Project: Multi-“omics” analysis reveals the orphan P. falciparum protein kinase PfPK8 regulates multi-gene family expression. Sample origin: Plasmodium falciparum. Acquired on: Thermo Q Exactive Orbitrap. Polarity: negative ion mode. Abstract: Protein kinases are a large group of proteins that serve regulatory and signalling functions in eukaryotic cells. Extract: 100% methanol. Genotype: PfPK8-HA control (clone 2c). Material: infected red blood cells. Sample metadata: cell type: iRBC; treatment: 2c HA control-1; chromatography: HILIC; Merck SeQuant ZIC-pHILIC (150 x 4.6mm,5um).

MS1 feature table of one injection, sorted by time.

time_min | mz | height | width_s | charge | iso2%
16.73 | 89.024 | 2.3e5 | 12 | - | -
16.73 | 118.952 | 1.2e5 | 92 | - | -
16.73 | 487.306 | 7.7e4 | 36 | 1 | -
16.73 | 262.994 | 5.6e4 | 13 | - | -
16.75 | 275.018 | 5.1e5 | 12 | 1 | -
16.75 | 112.977 | 2.1e5 | 7 | - | -
16.75 | 260.125 | 1.5e5 | 12 | - | -
16.75 | 136.950 | 1.0e5 | 54 | - | -
16.75 | 136.962 | 9.0e4 | 69 | - | -
16.75 | 158.944 | 6.8e4 | 34 | - | -
16.77 | 362.121 | 5.2e4 | 22 | - | -
16.79 | 523.056 | 3.9e5 | 13 | 1 | 11
16.79 | 318.095 | 1.2e5 | 13 | 1 | -
16.79 | 447.063 | 1.2e5 | 12 | 1 | -
16.79 | 744.084 | 1.2e5 | 15 | 1 | -
16.79 | 545.038 | 9.3e4 | 13 | - | -
16.79 | 288.084 | 8.5e4 | 17 | - | -
16.80 | 436.040 | 7.5e4 | 11 | - | -
16.80 | 598.212 | 7.5e4 | 13 | 1 | -
16.80 | 643.014 | 6.1e4 | 11 | - | -
16.82 | 370.055 | 5.5e4 | 12 | - | -
16.84 | 360.049 | 5.3e4 | 14 | - | -
16.85 | 112.979 | 1.2e5 | 7 | - | -
16.87 | 98.956 | 6.5e4 | 9 | - | -
16.89 | 275.089 | 3.8e5 | 12 | 1 | -
16.90 | 283.055 | 6.9e4 | 14 | - | -
16.92 | 243.062 | 2.1e5 | 11 | - | -
16.92 | 359.040 | 1.8e5 | 14 | - | -
16.92 | 201.038 | 1.2e5 | 13 | - | -
16.92 | 236.024 | 1.1e5 | 11 | - | -
16.92 | 161.046 | 9.3e4 | 18 | - | -
16.92 | 263.039 | 7.5e4 | 13 | - | -
16.94 | 299.017 | 1.6e5 | 11 | - | -
16.94 | 229.083 | 8.9e4 | 14 | - | -
16.94 | 454.976 | 5.7e4 | 10 | - | -
16.94 | 259.045 | 5.1e4 | 11 | - | -
16.96 | 277.035 | 2.4e5 | 11 | 1 | -
16.96 | 526.173 | 8.6e4 | 12 | 1 | -
16.96 | 378.981 | 8.4e4 | 9 | - | -
16.96 | 219.036 | 6.3e4 | 13 | - | -
